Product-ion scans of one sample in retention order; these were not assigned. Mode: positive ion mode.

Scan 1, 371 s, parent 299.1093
Ion m/z|int
284.299|91
88.077|100
84.961|27

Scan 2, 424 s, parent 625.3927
Ion m/z|int
625.389|4
623.032|26
622.028|100
558.017|4
541.011|4
540.006|12
477.988|4
475.994|4
455.987|2
393.969|3
331.952|2

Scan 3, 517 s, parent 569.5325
Ion m/z|int
569.533|100
552.517|6
551.521|17
331.300|7
317.252|14
313.292|6
299.243|5
295.279|5
129.071|7
117.037|14

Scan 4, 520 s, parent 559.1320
Ion m/z|int
559.131|100
373.101|1
361.027|1
358.073|1
357.068|4
356.071|1
301.060|1
299.060|2
287.008|2
282.051|1
281.050|1
227.039|1
226.044|1
225.042|3
223.059|2

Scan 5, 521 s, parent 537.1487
Ion m/z|int
373.101|5
371.102|11
360.036|5
359.029|7
357.068|24
356.074|28
355.070|100
341.018|10
301.060|16
300.062|12
299.062|54
297.084|5
287.010|17
286.014|16
285.010|60
282.278|22
281.053|13
267.997|7
266.998|52
226.044|7
225.045|50
224.066|16
223.063|34
207.029|11
167.055|6
73.048|15

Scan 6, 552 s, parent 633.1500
Ion m/z|int
633.152|100
431.090|1
374.098|1
373.093|1
372.100|1
371.103|1
361.028|1
359.068|1
358.069|2
357.068|7
356.071|2
355.071|5
343.024|1
301.139|1
301.063|2
300.059|1
287.006|1
286.011|1
285.012|2
282.050|1
268.994|1
268.002|2
267.001|1
227.043|1
226.037|1
225.054|1
224.064|3
223.060|2

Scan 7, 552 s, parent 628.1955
Ion m/z|int
431.082|5
429.090|11
373.094|7
372.101|5
371.105|12
359.028|20
358.068|5
357.065|21
356.071|35
355.069|100
342.020|6
341.019|17
301.059|6
300.063|8
299.062|25
287.009|7
286.010|7
285.011|31
282.050|8
281.053|17
266.999|12
226.040|4
225.044|15
224.064|9
223.063|48
171.013|6
149.043|8
73.047|5

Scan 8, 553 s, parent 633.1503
Ion m/z|int
633.150|100
359.064|1
358.075|3
357.069|8
356.067|3
355.070|6
343.015|1
301.059|2
300.062|2
299.060|2
287.005|4
286.006|1
285.012|2
283.048|2
268.000|2
225.062|3
223.066|2
91.058|1

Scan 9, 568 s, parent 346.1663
Ion m/z|int
346.165|12
234.041|4
209.029|5
208.026|33
200.057|5
169.990|6
168.998|10
167.993|100
166.986|8
137.129|3
123.118|23
109.101|14
95.086|11
81.071|5

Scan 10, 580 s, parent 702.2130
Ion m/z|int
445.117|8
431.081|9
430.090|12
429.090|29
373.095|5
372.100|7
371.099|22
361.028|7
360.035|8
359.029|35
357.067|19
356.071|36
355.068|100
343.016|7
341.018|25
300.063|13
299.062|44
287.002|5
286.013|9
285.010|24
281.048|16
267.000|10
225.043|21
224.059|7
223.064|31
167.057|9
151.044|5
149.046|15

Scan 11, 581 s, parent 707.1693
Ion m/z|int
707.169|100
431.090|1
430.089|1
429.088|1
374.101|1
373.100|1
371.101|1
359.028|2
358.070|1
357.069|5
356.072|3
355.074|4
343.015|1
302.052|1
301.062|3
300.059|2
299.059|3
287.004|1
285.012|2
283.049|1
282.055|2
227.040|1
225.060|1
224.057|1
223.064|3
149.043|3
73.049|1

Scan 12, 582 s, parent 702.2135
Ion m/z|int
445.118|7
431.085|9
430.095|16
429.087|24
373.081|8
372.100|9
371.101|22
361.024|11
360.029|22
359.027|48
357.070|21
356.074|17
355.069|100
342.020|10
341.020|23
300.063|17
299.065|37
297.081|12
287.005|7
285.008|30
281.050|39
266.999|15
239.097|8
225.042|15
224.067|7
223.062|42
167.056|8
149.046|12

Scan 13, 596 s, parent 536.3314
Ion m/z|int
499.273|26
471.797|3
422.230|3
421.229|11
408.788|5
383.164|5
369.272|3
366.172|19
365.168|100
327.117|8
318.792|6
310.112|14
309.281|3
309.104|69
299.305|27
283.282|16
282.279|85
281.294|9
271.051|5
254.046|6
253.042|53
147.116|3

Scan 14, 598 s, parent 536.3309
Ion m/z|int
499.278|17
471.796|4
422.235|4
421.229|7
408.789|9
366.172|18
365.168|56
363.175|8
310.108|5
309.105|51
299.305|29
283.285|14
282.280|100
281.295|21
256.270|4
254.045|7
253.042|40

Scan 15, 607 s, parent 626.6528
Ion m/z|int
625.042|10
624.034|71
623.031|100
622.036|6
560.029|8
559.023|13
542.006|9
541.010|21
477.990|4
456.988|6
455.984|7
413.980|4
394.976|7
393.973|5
269.934|4
190.905|10

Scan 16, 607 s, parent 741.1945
Ion m/z|int
503.109|9
429.087|12
416.040|13
415.039|32
361.026|12
360.027|19
359.029|49
355.071|23
344.978|22
342.019|8
341.016|32
326.966|11
301.059|20
300.063|24
299.062|100
285.010|12
282.053|17
281.050|57
267.002|9
240.094|11
239.094|30
225.043|19
221.085|18
207.032|10
167.056|21
149.045|33
147.066|28
73.047|13

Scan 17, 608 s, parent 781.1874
Ion m/z|int
781.186|100
431.084|2
429.087|1
374.095|1
373.102|3
372.100|3
371.101|2
361.028|3
360.037|1
359.033|3
358.066|2
357.070|7
356.070|6
355.073|8
343.016|2
341.019|2
301.064|3
300.061|2
299.063|7
289.005|2
285.010|4
282.052|2
281.059|2
225.055|2
224.064|2
223.065|4
149.047|2
73.048|2

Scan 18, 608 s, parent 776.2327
Ion m/z|int
446.122|6
445.121|7
431.089|6
429.090|27
373.095|7
372.100|13
371.100|34
361.024|12
360.029|13
359.029|44
358.064|5
357.067|15
356.071|32
355.071|100
341.021|17
301.059|7
300.064|11
299.062|47
297.083|14
285.011|20
281.052|16
266.997|9
225.044|12
224.065|8
223.064|39
167.058|7
149.047|10
147.065|6

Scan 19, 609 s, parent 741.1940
Ion m/z|int
429.089|13
417.030|8
416.039|11
415.036|36
361.032|9
360.030|14
359.029|53
356.072|7
355.069|23
344.976|14
342.019|11
341.020|25
326.962|10
301.063|17
300.062|27
299.062|100
285.008|11
283.044|10
282.051|16
281.051|59
266.997|7
239.094|32
225.043|28
221.084|20
167.055|30
149.045|47
147.066|24
73.048|12

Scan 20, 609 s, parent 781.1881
Ion m/z|int
781.189|100
431.087|3
430.090|3
416.040|2
373.093|3
372.099|3
371.105|3
361.035|2
360.027|3
359.028|4
358.074|5
357.069|11
356.069|6
355.068|12
301.063|3
300.059|4
299.061|6
288.014|2
285.010|4
283.051|3
227.041|2
224.064|4
223.063|5
149.046|5

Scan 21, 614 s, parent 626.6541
Ion m/z|int
625.037|8
624.032|70
623.029|100
622.033|4
560.025|3
542.016|6
541.009|21
540.013|7
478.991|10
476.996|5
437.198|3
415.978|3
413.977|3
394.970|4
393.968|3
349.959|3
332.955|4
329.962|3
289.940|3
284.819|4
245.941|3
190.903|8

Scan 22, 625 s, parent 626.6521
Ion m/z|int
625.036|7
624.036|60
623.949|3
623.030|100
622.027|10
559.020|5
542.017|6
541.003|14
540.008|4
478.991|5
476.983|4
413.979|6
394.968|3
351.961|3
331.958|5
290.928|3
274.935|3
245.938|3
190.902|7

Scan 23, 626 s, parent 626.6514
Ion m/z|int
625.041|9
624.033|75
623.032|100
622.946|3
559.019|7
542.011|11
541.008|16
540.003|5
478.996|5
477.986|5
476.992|6
475.991|3
456.994|5
455.990|4
416.981|3
415.971|3
413.978|4
395.974|3
329.953|3
289.942|4
247.927|3
190.901|10
125.993|4

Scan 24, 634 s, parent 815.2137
Ion m/z|int
429.090|7
418.998|6
416.038|10
415.035|11
361.034|6
360.027|10
359.029|24
358.073|7
357.069|20
356.070|38
355.070|100
341.021|10
300.064|19
299.062|61
286.010|9
285.010|33
282.053|10
281.051|35
267.000|13
240.095|6
239.094|42
225.043|19
221.085|31
207.033|7
167.056|14
149.044|16
147.066|13
73.048|12

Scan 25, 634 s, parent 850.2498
Ion m/z|int
447.123|6
445.119|8
431.086|6
430.087|11
429.092|32
373.093|7
372.102|14
371.100|39
360.032|10
359.032|33
358.069|6
357.068|27
356.071|43
355.070|100
341.022|11
301.059|5
300.063|8
299.061|28
297.081|8
285.012|15
282.052|6
281.052|22
267.001|13
224.062|5
223.062|15
190.902|5
167.055|7
149.045|6

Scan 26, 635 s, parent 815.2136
Ion m/z|int
429.086|8
418.997|8
415.035|18
400.989|9
360.033|6
359.032|22
357.069|22
356.071|43
355.069|100
344.979|8
341.017|12
301.056|11
300.064|14
299.061|58
286.006|6
285.009|25
282.052|9
281.053|28
267.000|17
240.097|6
239.094|39
225.044|14
221.084|28
207.034|8
167.055|19
149.045|24
147.067|16
73.048|9

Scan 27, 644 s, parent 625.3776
Ion m/z|int
623.032|25
622.028|100
558.018|5
541.008|3
540.007|14
477.990|5
475.995|4
455.988|4
413.978|2
393.971|3
331.952|2

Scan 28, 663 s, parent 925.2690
Ion m/z|int
923.009|7
922.015|30
447.117|5
446.117|5
445.119|14
431.082|9
430.087|9
429.089|35
373.098|12
372.104|13
371.102|55
360.029|10
359.028|37
358.070|8
357.067|20
356.070|39
355.071|100
341.019|16
301.059|6
300.067|7
299.062|26
297.082|7
285.012|13
281.050|11
267.001|6
239.095|5
225.047|5
223.064|24

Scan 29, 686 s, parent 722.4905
Ion m/z|int
687.442|3
686.439|35
685.436|100
665.453|2
664.458|17
663.455|30
609.401|3
608.392|14
607.390|34
553.340|4
552.334|16
551.326|33
496.272|14
495.269|31
495.210|3
439.202|8

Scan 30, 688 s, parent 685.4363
Ion m/z|int
685.436|100
685.287|1

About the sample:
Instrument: maXis
Study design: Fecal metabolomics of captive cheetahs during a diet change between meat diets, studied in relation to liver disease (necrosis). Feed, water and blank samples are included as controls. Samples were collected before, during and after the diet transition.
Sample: method: C18 positive ESI maXis; run type: standard; material: standard mix
Data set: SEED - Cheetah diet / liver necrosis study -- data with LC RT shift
